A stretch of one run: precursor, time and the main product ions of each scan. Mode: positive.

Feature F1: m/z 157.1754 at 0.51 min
Mass  Relative intensity
72.0838  3
114.0904  17
140.1432  100
141.1041  16
141.1456  9

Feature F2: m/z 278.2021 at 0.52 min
Mass  Relative intensity
84.0802  5
91.0540  22
105.0696  26
117.0698  30
129.0701  4
155.0856  12
178.0778  4
179.0857  6
191.0861  21
192.0903  3
205.1020  8
218.1093  7
233.1338  100
234.1361  19

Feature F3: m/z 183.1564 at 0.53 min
Mass  Relative intensity
72.0805  46
85.0644  4
156.1386  100
157.1415  11

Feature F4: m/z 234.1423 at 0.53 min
Mass  Relative intensity
111.0452  7
155.0706  13
173.0808  34
199.0936  6
217.1077  100
218.1105  12

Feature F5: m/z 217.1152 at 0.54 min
Mass  Relative intensity
82.0628  8
111.0453  42
129.0551  13
155.0702  62
172.1329  47
173.0804  100
173.1384  8
181.0848  9
183.1007  16
199.0952  11
199.1452  35
200.1209  10
200.1293  10
200.1495  10

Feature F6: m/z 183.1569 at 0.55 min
Mass  Relative intensity
72.0805  40
85.0645  3
156.1389  100
157.1413  10

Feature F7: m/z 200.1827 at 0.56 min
Mass  Relative intensity
72.0799  23
156.1385  95
157.1415  10
183.1494  100
184.1523  14

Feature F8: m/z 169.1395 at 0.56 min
Mass  Relative intensity
72.0812  31
85.0653  7
110.0081  9
126.0915  8
128.0217  18
129.0222  5
141.0534  17
142.1228  100
143.1240  12
146.0309  7
151.1071  3

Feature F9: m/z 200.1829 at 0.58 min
Mass  Relative intensity
72.0802  24
156.1387  94
157.1417  11
183.1498  100
184.1522  12

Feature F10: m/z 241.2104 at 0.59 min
Mass  Relative intensity
107.0881  33
137.0906  27
137.9973  28
145.0874  31
156.1371  37
165.0874  28
179.0628  29
181.0204  48
181.0524  48
182.9690  27
188.0592  38
198.1483  100
199.0271  93
225.1537  66

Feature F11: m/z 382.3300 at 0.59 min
Mass  Relative intensity
72.0799  4
156.1391  21
183.1499  100
184.1524  14

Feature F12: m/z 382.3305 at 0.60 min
Mass  Relative intensity
156.1388  18
183.1497  100
184.1522  13

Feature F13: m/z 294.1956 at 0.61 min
Mass  Relative intensity
91.0547  16
105.0698  13
117.0687  16
155.0856  7
179.0834  4
191.0863  10
233.1329  100
234.1362  18
276.1735  8

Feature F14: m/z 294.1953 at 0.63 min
Mass  Relative intensity
91.0541  15
105.0697  12
117.0702  16
155.0850  7
191.0852  8
205.0990  4
218.1092  4
233.1330  100
234.1348  15
276.1716  5

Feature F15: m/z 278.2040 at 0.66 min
Mass  Relative intensity
84.0800  4
91.0540  19
105.0697  23
117.0700  23
129.0693  4
155.0862  10
179.0858  5
191.0867  17
192.0895  3
205.1013  6
218.1095  6
233.1344  100
234.1368  15

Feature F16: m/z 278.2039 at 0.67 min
Mass  Relative intensity
84.0805  4
91.0539  17
105.0700  21
117.0699  23
129.0701  4
155.0859  10
179.0855  5
191.0866  16
192.0915  3
205.1019  6
218.1096  6
233.1346  100
234.1368  15

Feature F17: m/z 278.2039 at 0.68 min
Mass  Relative intensity
84.0803  4
91.0539  16
105.0700  21
117.0700  21
155.0859  9
179.0864  5
191.0867  15
205.1019  5
218.1100  5
233.1348  100
234.1368  14

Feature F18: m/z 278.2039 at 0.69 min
Mass  Relative intensity
84.0802  4
91.0541  17
105.0699  20
117.0699  21
155.0863  9
178.0787  3
179.0857  5
191.0867  15
205.1017  6
218.1098  5
233.1346  100
234.1367  14

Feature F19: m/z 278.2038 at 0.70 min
Mass  Relative intensity
84.0803  3
91.0541  18
105.0696  22
117.0700  22
129.0695  3
155.0860  10
179.0857  5
191.0863  16
205.1019  6
218.1100  6
233.1343  100
234.1365  15

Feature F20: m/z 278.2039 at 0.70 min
Mass  Relative intensity
84.0803  3
91.0540  18
105.0697  21
117.0700  24
129.0696  4
155.0857  9
178.0780  4
179.0858  6
191.0865  16
205.1019  6
218.1104  6
233.1347  100
234.1368  14

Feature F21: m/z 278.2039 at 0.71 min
Mass  Relative intensity
84.0801  4
91.0539  17
105.0698  19
117.0698  21
129.0706  3
155.0860  8
179.0855  5
191.0865  15
205.1013  5
218.1100  5
233.1347  100
234.1370  14

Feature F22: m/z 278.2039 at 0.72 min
Mass  Relative intensity
84.0804  4
91.0540  17
105.0698  21
117.0697  22
155.0861  9
178.0774  3
179.0854  5
191.0869  16
205.1020  6
218.1098  5
233.1345  100
234.1367  14

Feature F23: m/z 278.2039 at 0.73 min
Mass  Relative intensity
84.0802  4
91.0540  18
105.0697  20
117.0699  22
155.0862  9
179.0862  5
191.0867  16
205.1017  6
218.1096  5
233.1348  100
234.1365  14

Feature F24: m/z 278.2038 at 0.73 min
Mass  Relative intensity
91.0539  14
105.0698  19
117.0700  19
155.0863  9
179.0855  5
191.0866  14
205.1013  5
218.1097  5
233.1346  100
234.1367  15

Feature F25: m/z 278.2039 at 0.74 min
Mass  Relative intensity
84.0800  3
91.0541  17
105.0698  21
117.0699  22
129.0702  3
155.0864  9
178.0786  3
179.0863  5
191.0865  15
205.1019  6
218.1093  5
233.1347  100
234.1367  14

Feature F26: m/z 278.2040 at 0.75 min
Mass  Relative intensity
84.0801  4
91.0541  16
105.0695  20
117.0700  23
129.0694  3
155.0863  9
179.0858  5
191.0867  16
205.1020  6
218.1098  6
233.1347  100
234.1366  14

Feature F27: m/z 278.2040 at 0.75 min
Mass  Relative intensity
91.0540  16
105.0698  19
117.0701  20
129.0702  3
155.0862  8
179.0858  5
191.0863  14
205.1015  5
218.1108  5
233.1348  100
234.1370  14

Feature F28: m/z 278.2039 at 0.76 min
Mass  Relative intensity
84.0801  4
91.0540  17
105.0698  20
117.0699  22
129.0698  3
155.0862  9
178.0776  3
179.0863  5
191.0868  16
205.1021  6
218.1091  5
233.1347  100
234.1369  14

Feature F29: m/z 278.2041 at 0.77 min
Mass  Relative intensity
84.0805  4
91.0540  17
105.0698  20
117.0701  22
129.0698  3
155.0863  9
178.0780  3
179.0861  5
191.0866  16
205.1015  6
218.1098  6
233.1347  100
234.1368  15

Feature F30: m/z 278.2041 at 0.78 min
Mass  Relative intensity
84.0806  3
91.0540  14
105.0698  18
117.0700  20
155.0859  8
179.0853  5
191.0869  13
205.1019  5
218.1099  5
233.1348  100
234.1373  14

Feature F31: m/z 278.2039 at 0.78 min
Mass  Relative intensity
84.0803  3
91.0540  16
105.0696  20
117.0700  21
155.0859  9
178.0787  3
179.0860  5
191.0865  15
205.1020  6
218.1102  5
233.1345  100
234.1371  13

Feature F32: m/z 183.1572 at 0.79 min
Mass  Relative intensity
72.0807  36
156.1390  100
157.1416  10

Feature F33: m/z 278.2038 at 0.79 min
Mass  Relative intensity
84.0806  4
91.0541  18
105.0699  22
117.0701  24
155.0856  9
178.0778  3
179.0858  5
191.0865  17
205.1023  6
218.1098  6
233.1344  100
234.1373  14

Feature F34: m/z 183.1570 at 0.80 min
Mass  Relative intensity
72.0806  37
156.1391  100
157.1414  9

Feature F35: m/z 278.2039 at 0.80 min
Mass  Relative intensity
84.0798  4
91.0541  19
105.0697  22
117.0700  24
129.0691  3
155.0863  10
178.0782  4
179.0864  6
191.0867  17
192.0906  3
205.1020  7
218.1102  6
233.1345  100
234.1370  15

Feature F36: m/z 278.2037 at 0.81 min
Mass  Relative intensity
84.0804  4
91.0538  17
105.0696  22
117.0700  23
129.0701  3
155.0860  10
179.0860  5
191.0863  15
205.1014  6
218.1103  5
233.1344  100
234.1368  15

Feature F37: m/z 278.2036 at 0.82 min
Mass  Relative intensity
84.0802  3
91.0541  15
105.0697  20
117.0700  22
155.0859  8
178.0781  3
179.0855  5
191.0863  15
205.1021  5
218.1096  5
233.1344  100
234.1372  15

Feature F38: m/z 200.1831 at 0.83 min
Mass  Relative intensity
72.0803  19
156.1385  93
157.1410  10
183.1495  100
184.1522  15

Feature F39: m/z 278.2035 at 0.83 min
Mass  Relative intensity
84.0805  5
91.0540  19
105.0697  25
117.0699  28
129.0697  4
155.0860  11
178.0773  4
179.0848  6
191.0866  17
192.0901  3
205.1017  6
218.1100  7
233.1341  100
234.1368  16

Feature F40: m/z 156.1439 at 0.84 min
Mass  Relative intensity
72.0806  100
73.9556  3
85.0649  5
97.0296  5
97.1021  3
98.0958  5
111.0618  4
111.1309  3
125.0566  3
139.0722  3
140.1497  3

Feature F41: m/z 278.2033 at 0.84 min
Mass  Relative intensity
84.0804  4
91.0539  19
105.0698  24
117.0698  24
155.0861  10
179.0861  6
191.0866  17
205.1010  6
218.1101  5
233.1342  100
234.1369  16

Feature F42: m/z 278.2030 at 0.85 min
Mass  Relative intensity
84.0805  5
91.0538  19
105.0694  24
117.0695  26
129.0690  3
155.0857  12
178.0777  3
179.0854  5
191.0865  17
205.1024  6
218.1090  5
233.1340  100
234.1368  17

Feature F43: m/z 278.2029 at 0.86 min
Mass  Relative intensity
84.0801  5
91.0537  19
105.0695  25
117.0698  28
129.0697  4
155.0858  11
178.0778  3
179.0854  6
191.0861  19
192.0902  3
205.1010  7
218.1094  6
233.1336  100
234.1365  17

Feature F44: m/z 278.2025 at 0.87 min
Mass  Relative intensity
84.0805  5
91.0537  23
105.0692  26
117.0696  26
129.0694  4
155.0856  12
178.0789  3
179.0856  6
191.0859  19
192.0898  4
205.1007  6
218.1095  7
233.1336  100
234.1363  19

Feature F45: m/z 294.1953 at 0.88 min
Mass  Relative intensity
91.0540  12
105.0689  13
117.0690  16
129.0682  4
155.0852  7
179.0871  4
191.0863  9
192.0923  4
205.1013  4
218.1108  4
233.1328  100
234.1361  23

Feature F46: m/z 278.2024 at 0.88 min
Mass  Relative intensity
84.0801  5
91.0536  22
105.0696  28
117.0696  32
129.0698  4
155.0856  12
178.0772  4
179.0853  7
191.0867  22
192.0892  3
205.1019  7
218.1090  5
233.1337  100
234.1364  20

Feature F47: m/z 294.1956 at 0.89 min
Mass  Relative intensity
91.0537  11
105.0701  15
117.0691  20
118.0715  3
129.0685  4
140.1418  4
155.0871  8
156.0907  4
191.0859  11
218.1081  5
233.1324  100
234.1344  18

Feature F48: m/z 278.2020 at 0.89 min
Mass  Relative intensity
84.0800  5
91.0537  23
105.0695  25
117.0699  30
129.0703  4
155.0858  11
178.0786  3
179.0864  6
191.0863  20
192.0910  3
205.1015  7
218.1094  5
233.1333  100
234.1362  19

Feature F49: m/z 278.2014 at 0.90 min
Mass  Relative intensity
84.0803  5
91.0536  21
105.0696  28
117.0695  30
129.0702  4
155.0858  12
178.0786  4
179.0854  6
191.0860  20
192.0903  3
205.1020  8
218.1091  7
233.1335  100
234.1369  19

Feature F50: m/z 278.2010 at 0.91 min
Mass  Relative intensity
84.0797  5
91.0538  22
105.0696  27
117.0695  30
129.0695  5
155.0855  11
178.0777  4
179.0851  6
191.0857  21
192.0901  4
205.1005  6
218.1100  6
233.1332  100
234.1369  18

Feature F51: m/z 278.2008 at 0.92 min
Mass  Relative intensity
84.0806  5
91.0533  23
105.0691  27
117.0693  29
129.0697  5
155.0861  10
178.0779  4
179.0854  6
191.0860  21
192.0899  3
205.1009  7
218.1093  6
233.1332  100
234.1366  18

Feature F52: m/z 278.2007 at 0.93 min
Mass  Relative intensity
84.0803  4
91.0533  22
105.0693  29
117.0695  31
129.0702  4
155.0856  10
178.0772  4
179.0855  6
191.0864  20
192.0899  4
205.1019  7
218.1102  7
233.1335  100
234.1360  17

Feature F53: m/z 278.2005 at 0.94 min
Mass  Relative intensity
84.0801  6
91.0540  23
105.0694  26
117.0697  31
129.0691  4
155.0854  10
178.0772  4
179.0856  6
191.0856  21
192.0903  4
205.1021  7
218.1093  6
233.1331  100
234.1356  16

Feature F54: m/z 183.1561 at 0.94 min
Mass  Relative intensity
72.0804  36
85.0638  4
156.1385  100
157.1417  10

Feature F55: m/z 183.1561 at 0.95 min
Mass  Relative intensity
72.0803  44
156.1388  100
157.1422  8

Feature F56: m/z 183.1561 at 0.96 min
Mass  Relative intensity
72.0806  38
156.1385  100
157.1416  8

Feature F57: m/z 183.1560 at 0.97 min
Mass  Relative intensity
72.0802  34
85.0642  3
156.1389  100
157.1414  7

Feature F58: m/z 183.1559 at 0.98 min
Mass  Relative intensity
72.0802  43
85.0638  4
156.1386  100
157.1417  10

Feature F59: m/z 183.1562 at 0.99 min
Mass  Relative intensity
72.0806  36
156.1385  100
157.1420  8

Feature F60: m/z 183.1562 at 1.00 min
Mass  Relative intensity
72.0806  39
85.0644  4
156.1385  100
157.1417  9

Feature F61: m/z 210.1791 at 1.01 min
Mass  Relative intensity
72.0785  10
88.9776  9
138.1299  40
149.0603  9
150.0984  10
150.9368  84
151.0849  10
165.1368  16
168.0779  18
168.9456  100
175.1358  11
184.1649  9
186.9359  15
192.9540  10

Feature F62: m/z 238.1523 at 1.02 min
Mass  Relative intensity
105.0327  5
109.0587  4
115.0395  3
137.0896  5
150.1289  4
163.0771  11
178.1235  100
179.1219  13
214.9937  3

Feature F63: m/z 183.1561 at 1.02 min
Mass  Relative intensity
72.0803  44
156.1384  100
157.1417  9

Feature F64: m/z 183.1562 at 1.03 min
Mass  Relative intensity
72.0802  44
73.0832  4
85.0640  3
141.9577  4
156.1385  100
157.1413  8

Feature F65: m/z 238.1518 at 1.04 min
Mass  Relative intensity
109.0574  4
137.1048  4
163.0761  4
178.1225  100
179.1257  10

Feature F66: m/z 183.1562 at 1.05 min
Mass  Relative intensity
72.0803  43
85.0636  5
141.9558  3
156.1385  100
157.1411  12

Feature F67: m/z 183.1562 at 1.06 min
Mass  Relative intensity
72.0800  47
85.0638  3
156.1386  100
157.1428  7

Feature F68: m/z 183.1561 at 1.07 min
Mass  Relative intensity
72.0800  38
85.0629  3
141.9565  4
156.1384  100
157.1428  9

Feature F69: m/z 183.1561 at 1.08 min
Mass  Relative intensity
72.0804  39
85.0641  3
156.1385  100
157.1419  8

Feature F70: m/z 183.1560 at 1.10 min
Mass  Relative intensity
72.0809  49
85.0634  4
141.9598  4
156.1382  100
157.1410  12

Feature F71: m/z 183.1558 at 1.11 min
Mass  Relative intensity
72.0805  42
85.0653  4
141.9583  5
156.1387  100
157.1412  10

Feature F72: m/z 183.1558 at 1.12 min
Mass  Relative intensity
72.0803  47
85.0649  3
141.9592  5
156.1382  100
157.1416  10

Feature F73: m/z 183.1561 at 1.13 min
Mass  Relative intensity
72.0807  34
85.0635  5
156.1386  100
157.1403  7

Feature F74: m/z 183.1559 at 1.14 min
Mass  Relative intensity
72.0804  34
85.0644  5
141.9581  4
156.1388  100
157.1417  8

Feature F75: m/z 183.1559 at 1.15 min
Mass  Relative intensity
72.0803  38
141.9604  4
156.1381  100
157.1409  12

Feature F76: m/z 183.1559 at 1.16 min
Mass  Relative intensity
72.0802  30
85.0641  4
137.1311  4
141.9593  4
156.1385  100
157.1420  10

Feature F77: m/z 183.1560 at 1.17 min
Mass  Relative intensity
72.0800  37
85.0650  3
137.1314  3
156.1385  100
157.1428  9

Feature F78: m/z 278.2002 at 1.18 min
Mass  Relative intensity
84.0816  10
91.0536  30
105.0697  36
117.0697  37
141.0699  5
149.0219  6
155.0845  19
178.0773  7
179.0854  9
191.0850  21
205.1035  8
218.1088  6
233.1333  100
234.1380  22

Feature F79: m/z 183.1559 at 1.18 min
Mass  Relative intensity
72.0802  52
141.9592  4
156.1383  100
157.1427  11
159.9680  4

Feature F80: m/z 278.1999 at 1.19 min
Mass  Relative intensity
84.0831  6
91.0538  25
105.0691  29
117.0690  30
141.0736  4
149.0239  4
155.0867  9
179.0842  5
191.0854  20
193.1005  5
205.0973  4
233.1331  100
234.1350  13

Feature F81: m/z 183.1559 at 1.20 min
Mass  Relative intensity
72.0799  40
85.0649  4
137.1321  4
141.9598  3
156.1384  100
157.1403  9

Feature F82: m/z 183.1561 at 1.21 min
Mass  Relative intensity
72.0803  41
156.1385  100
157.1406  8

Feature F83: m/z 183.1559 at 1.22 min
Mass  Relative intensity
72.0796  32
137.1317  4
141.9573  4
156.1389  100
157.1424  11
159.9696  4

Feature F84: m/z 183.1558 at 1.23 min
Mass  Relative intensity
72.0803  36
85.0641  4
141.9579  3
156.1387  100
157.1421  6

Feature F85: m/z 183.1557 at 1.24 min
Mass  Relative intensity
72.0801  34
141.9587  4
156.1383  100
157.1410  9

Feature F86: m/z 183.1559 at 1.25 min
Mass  Relative intensity
72.0807  41
85.0637  5
141.9591  6
156.1382  100
157.1418  8
159.9684  3

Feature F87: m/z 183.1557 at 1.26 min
Mass  Relative intensity
72.0806  41
85.0629  5
137.1312  4
141.9575  6
156.1381  100
157.1417  7
159.9668  4

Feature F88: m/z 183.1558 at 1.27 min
Mass  Relative intensity
72.0808  42
137.1325  4
141.9577  5
156.1381  100
157.1407  10

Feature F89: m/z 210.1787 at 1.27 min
Mass  Relative intensity
72.9384  12
82.0629  12
100.0964  40
105.0693  11
138.1278  48
149.0615  25
150.0814  17
150.9345  92
165.1410  11
168.9458  100
174.9900  12
186.9592  20
192.1375  12
193.0073  18

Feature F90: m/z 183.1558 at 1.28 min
Mass  Relative intensity
72.0801  47
85.0655  5
141.9603  4
156.1384  100
157.1420  11
159.9702  3

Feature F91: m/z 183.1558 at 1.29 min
Mass  Relative intensity
72.0804  43
137.1337  4
141.9609  6
156.1381  100
157.1414  10
159.9681  5

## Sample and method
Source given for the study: eudicotyledons
Instrument: Maxis II q-TOF
Preparation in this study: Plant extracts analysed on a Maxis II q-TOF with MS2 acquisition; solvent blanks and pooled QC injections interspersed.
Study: Various plant parts
Accession: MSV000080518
